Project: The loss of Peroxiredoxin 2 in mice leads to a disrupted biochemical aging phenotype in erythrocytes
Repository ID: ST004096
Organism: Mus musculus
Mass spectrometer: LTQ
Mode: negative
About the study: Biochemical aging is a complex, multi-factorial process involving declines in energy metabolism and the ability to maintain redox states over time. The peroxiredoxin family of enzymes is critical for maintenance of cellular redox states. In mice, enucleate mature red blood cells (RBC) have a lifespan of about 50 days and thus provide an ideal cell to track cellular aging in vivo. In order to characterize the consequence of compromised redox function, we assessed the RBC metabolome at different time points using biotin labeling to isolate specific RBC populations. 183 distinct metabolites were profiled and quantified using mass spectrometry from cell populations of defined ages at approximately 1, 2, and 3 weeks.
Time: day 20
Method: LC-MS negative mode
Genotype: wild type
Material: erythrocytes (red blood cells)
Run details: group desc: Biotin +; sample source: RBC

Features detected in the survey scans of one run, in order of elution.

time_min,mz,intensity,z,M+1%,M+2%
3.72,585.1,1.0e3,-,-,-
3.72,374.9,9.7e2,-,-,-
3.73,156.3,1.7e3,-,-,-
3.73,439.5,1.2e3,-,-,-
3.73,519.2,1.2e3,-,-,-
3.73,350.9,1.0e3,-,-,-
3.73,359.2,1.0e3,-,-,-
3.73,372.6,2.5e3,-,-,-
3.73,474.3,1.1e3,-,-,-
3.73,426.8,9.7e2,-,-,-
3.74,246.1,2.0e3,-,-,-
3.74,456.5,1.9e3,-,-,-
3.74,266.4,1.4e3,-,-,-
3.74,419.2,9.9e2,-,-,-
3.74,430.7,9.8e2,-,-,-
3.74,502.2,9.7e2,-,-,-
3.75,472.3,1.3e3,-,-,-
3.75,350.0,1.2e3,-,-,-
3.75,340.6,1.0e3,-,-,-
3.75,300.4,9.4e2,-,-,-
3.75,428.8,9.3e2,-,-,-
3.76,326.9,1.4e3,-,-,-
3.76,332.4,1.0e3,-,-,-
3.76,446.8,2.2e3,-,-,-
3.76,259.0,1.6e3,-,-,-
3.76,327.2,1.4e3,-,-,-
3.77,312.0,1.4e3,-,-,-
3.77,327.7,1.2e3,-,-,-
3.77,386.2,1.1e3,-,-,-
3.77,539.8,1.0e3,-,-,-
3.78,231.0,2.2e3,-,-,-
3.78,202.2,1.6e3,-,-,-
3.78,417.7,1.3e3,-,-,-
3.78,376.6,1.1e3,-,-,-
3.78,238.3,1.0e3,-,-,-
3.79,244.2,2.0e3,-,-,-
3.79,356.2,1.6e3,-,-,-
3.79,550.6,1.1e3,-,-,-
3.79,540.4,1.1e3,-,-,-
3.79,370.2,1.1e3,-,-,-
3.79,378.6,1.0e3,-,-,-
3.79,328.1,2.0e3,-,-,-
3.79,373.0,1.8e3,-,-,-
3.79,239.1,1.6e3,-,-,-
3.79,370.5,1.4e3,-,-,-
3.79,479.7,1.1e3,-,-,-
3.79,598.1,9.6e2,-,-,-
3.80,400.8,1.9e3,-,-,-
3.80,549.9,1.4e3,-,-,-
3.80,501.1,1.1e3,-,-,-
3.80,454.6,1.1e3,-,-,-
3.80,392.7,1.0e3,-,-,-
3.81,301.0,2.8e3,-,-,-
3.81,266.7,2.0e3,-,-,-
3.81,462.2,1.3e3,-,-,-
3.81,432.7,1.2e3,-,-,-
3.81,518.1,1.1e3,-,-,-
3.81,302.1,1.0e3,-,-,-
3.81,339.7,1.0e3,-,-,-
3.82,363.3,1.1e3,-,-,-
3.82,252.2,1.0e3,-,-,-
3.82,260.0,9.6e2,-,-,-
3.82,243.0,3.1e3,-,-,-
3.82,204.1,2.1e3,-,-,-
3.82,315.1,1.5e3,-,-,-
3.82,246.2,1.2e3,-,-,-
3.82,338.7,1.2e3,-,-,-
3.82,376.4,1.0e3,-,-,-
3.82,529.3,9.7e2,-,-,-
3.82,508.1,9.5e2,-,-,-
3.83,285.3,1.3e3,-,-,-
3.83,396.2,1.2e3,-,-,-
3.83,578.5,1.2e3,-,-,-
3.83,258.6,1.2e3,-,-,-
3.83,326.3,1.1e3,-,-,-
3.83,451.8,1.1e3,-,-,-
3.83,366.6,1.1e3,-,-,-
3.83,530.7,9.6e2,-,-,-
3.83,522.3,9.5e2,-,-,-
3.84,500.3,1.7e3,-,-,-
3.84,223.1,1.6e3,-,-,-
3.84,387.4,1.3e3,-,-,-
3.84,428.3,1.2e3,-,-,-
3.84,498.6,9.7e2,-,-,-
3.84,502.4,9.4e2,-,-,-
3.85,364.0,1.6e3,-,-,-
3.85,592.5,1.4e3,-,-,-
3.85,402.8,1.1e3,-,-,-
3.85,493.6,1.0e3,-,-,-
3.85,523.5,9.4e2,-,-,-
3.86,403.2,1.2e3,1,43,-
3.86,555.6,1.2e3,-,-,-
3.86,362.5,1.1e3,-,-,-
3.86,437.9,1.1e3,-,-,-
3.86,415.5,9.6e2,-,-,-
3.87,264.5,1.3e3,-,-,-
3.87,272.9,1.2e3,-,-,-
3.87,314.2,1.2e3,-,-,-
3.87,340.4,1.0e3,-,-,-
3.88,442.8,1.3e3,-,-,-
